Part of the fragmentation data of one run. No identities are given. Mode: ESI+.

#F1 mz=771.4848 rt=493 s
771.4850,1.00

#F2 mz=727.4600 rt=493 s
727.4592,1.00

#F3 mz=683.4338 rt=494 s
133.0843,0.01; 199.0928,0.01; 243.1210,0.01; 273.1421,0.01; 597.3248,0.01; 683.4331,1.00

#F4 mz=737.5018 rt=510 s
737.5018,1.00

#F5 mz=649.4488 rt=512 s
133.0844,0.01; 649.4491,1.00

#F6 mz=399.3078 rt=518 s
310.3096,0.05; 399.3084,1.00

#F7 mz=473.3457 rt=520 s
473.3459,1.00

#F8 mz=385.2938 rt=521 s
298.3453,0.01; 325.3239,0.01; 331.2221,0.01; 385.2932,1.00

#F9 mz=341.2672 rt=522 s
106.0876,0.24; 283.2641,0.31; 326.3035,0.09; 341.2662,1.00

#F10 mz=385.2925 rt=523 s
134.1201,0.05; 135.1230,0.03; 297.2734,0.03; 298.3452,0.04; 324.3213,0.03; 385.2918,1.00

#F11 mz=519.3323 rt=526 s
133.0868,0.12; 144.0777,0.12; 177.1121,0.08; 289.1678,0.07; 333.1906,0.09; 359.2015,0.06; 375.2254,0.06; 377.2204,0.08; 421.2240,0.06; 517.3651,0.14; 519.3314,1.00

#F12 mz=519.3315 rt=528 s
162.9867,0.22; 282.2796,0.40; 359.2063,0.32; 517.3699,0.22; 519.3299,1.00

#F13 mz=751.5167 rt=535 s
751.5168,1.00

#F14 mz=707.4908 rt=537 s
707.4915,1.00

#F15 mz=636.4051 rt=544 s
177.1139,0.05; 333.1817,0.07; 377.2160,0.05; 634.4193,0.06; 636.4012,1.00

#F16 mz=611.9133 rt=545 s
102.0689,0.32; 133.0871,1.00; 144.0780,0.65; 166.0873,0.52; 177.1130,0.50; 188.1021,0.34; 221.1403,0.38; 255.2262,0.54; 289.1598,0.33; 378.2137,0.26; 415.2588,0.32

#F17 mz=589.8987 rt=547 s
133.0872,1.00; 166.0929,0.38; 177.1136,0.48; 333.1873,0.65; 377.2032,0.33

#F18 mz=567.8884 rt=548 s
133.0859,1.00; 144.0763,0.38; 166.0893,0.37; 177.1122,0.69; 188.1019,0.24; 221.1398,0.32; 289.1652,0.41; 333.1831,0.44; 377.2111,0.39

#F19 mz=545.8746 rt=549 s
133.0846,0.94; 144.0754,0.91; 155.1014,0.48; 166.0908,0.85; 177.1142,0.98; 188.1006,0.49; 221.1411,0.54; 289.1681,1.00; 333.1898,0.91; 347.1739,0.58; 399.2691,0.43; 427.3008,0.47; 443.2913,0.57

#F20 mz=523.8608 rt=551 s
102.0675,0.28; 133.0853,0.97; 144.0756,0.34; 155.0953,0.43; 177.1109,1.00; 188.1046,0.32; 287.1479,0.27; 289.1622,0.43; 333.1871,0.67; 377.2164,0.35; 427.3035,0.27; 481.2596,0.34

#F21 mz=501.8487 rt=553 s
133.0866,1.00; 144.0754,0.69; 166.0888,0.79; 177.1122,0.81; 178.1150,0.39; 188.1047,0.36; 333.1891,0.64; 334.1855,0.35; 377.2112,0.33; 419.2235,0.37; 421.2415,0.84; 481.2503,0.38; 499.3591,0.35

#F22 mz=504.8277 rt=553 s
144.0784,0.07; 166.0878,0.06; 177.1111,0.13; 188.0993,0.07; 221.1373,0.08; 289.1591,0.07; 333.1890,0.09; 334.1921,0.06; 443.2867,0.07; 504.8278,1.00

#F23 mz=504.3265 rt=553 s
133.0872,0.04; 144.0765,0.08; 177.1110,0.05; 221.1333,0.04; 333.1895,0.05; 334.1865,0.03; 419.2201,0.08; 481.2535,0.03; 501.3687,0.04; 504.3273,1.00

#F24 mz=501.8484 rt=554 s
124.0779,0.49; 133.0862,0.66; 144.0763,0.87; 177.1119,1.00; 221.1396,0.42; 377.2108,0.56; 481.2615,0.78

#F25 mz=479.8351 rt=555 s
133.0869,0.55; 144.0761,0.29; 166.0885,0.95; 177.1123,0.52; 221.1387,0.31; 289.1611,0.25; 333.1858,1.00; 377.2100,0.33; 421.2414,0.28

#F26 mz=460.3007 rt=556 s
144.0748,0.13; 333.1862,0.13; 421.2438,0.10; 460.2994,1.00

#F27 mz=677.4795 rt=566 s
133.0861,0.01; 677.4810,1.00

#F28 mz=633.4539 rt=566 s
633.4548,1.00

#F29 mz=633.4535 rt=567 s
633.4532,1.00; 633.5745,0.02

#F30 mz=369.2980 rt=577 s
106.0865,0.28; 311.2931,0.22; 354.3345,0.06; 369.2974,1.00

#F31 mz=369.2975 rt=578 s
106.0875,0.11; 311.2934,0.12; 354.3350,0.06; 369.2975,1.00

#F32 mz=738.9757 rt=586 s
133.0867,0.11; 144.0789,0.08; 166.0900,0.13; 177.1121,0.12; 210.1138,0.12; 735.5225,0.11; 736.5230,0.13; 738.9703,1.00

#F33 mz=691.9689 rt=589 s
102.0693,0.49; 124.0785,0.40; 133.0859,1.00; 144.0744,0.33; 166.0915,0.28; 177.1109,0.58; 188.1017,0.48; 199.0950,0.36; 210.1131,0.22; 221.1403,0.32; 333.1877,0.31; 377.2157,0.41; 427.3118,0.24

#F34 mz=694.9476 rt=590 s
133.0841,0.09; 144.0757,0.06; 166.0883,0.05; 177.1110,0.08; 178.1098,0.04; 188.1009,0.07; 210.1152,0.04; 221.1385,0.04; 421.2384,0.03; 499.3643,0.04; 691.4978,0.28; 692.4988,0.22; 694.9485,1.00

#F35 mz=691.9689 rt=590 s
133.0878,1.00; 144.0759,0.66; 146.0923,0.33; 155.0981,0.26; 166.0885,0.76; 177.1118,0.59; 188.1029,0.26; 221.1412,0.39; 289.1639,0.32; 313.3159,0.35; 333.1855,0.43; 377.2184,0.70; 421.2318,0.28

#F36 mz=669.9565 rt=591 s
89.0593,0.32; 133.0865,1.00; 144.0760,0.71; 166.0908,0.59; 177.1118,0.62; 188.0999,0.25; 210.1132,0.22; 221.1401,0.26; 333.1862,0.41; 377.2166,0.26

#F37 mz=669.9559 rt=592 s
133.0856,1.00; 144.0750,0.88; 166.0915,0.69; 177.1121,0.82; 221.1400,0.52; 289.1602,0.28; 333.1953,0.38; 334.1890,0.28; 463.2477,0.28; 485.3695,0.32

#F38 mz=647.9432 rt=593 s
133.0865,0.84; 144.0774,0.66; 155.0993,0.28; 166.0915,0.59; 177.1106,1.00; 333.1902,0.25; 377.2104,0.48; 421.2368,0.44; 437.2347,0.37

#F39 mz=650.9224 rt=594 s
221.1322,0.05; 333.1889,0.06; 377.2195,0.07; 647.4659,0.47; 648.4734,0.57; 650.9211,1.00

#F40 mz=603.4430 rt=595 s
603.4430,1.00

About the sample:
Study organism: Homo sapiens
Instrument: maXis
Sample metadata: material: child mattress dust; health: asthma
Dataset: Mattress Dust
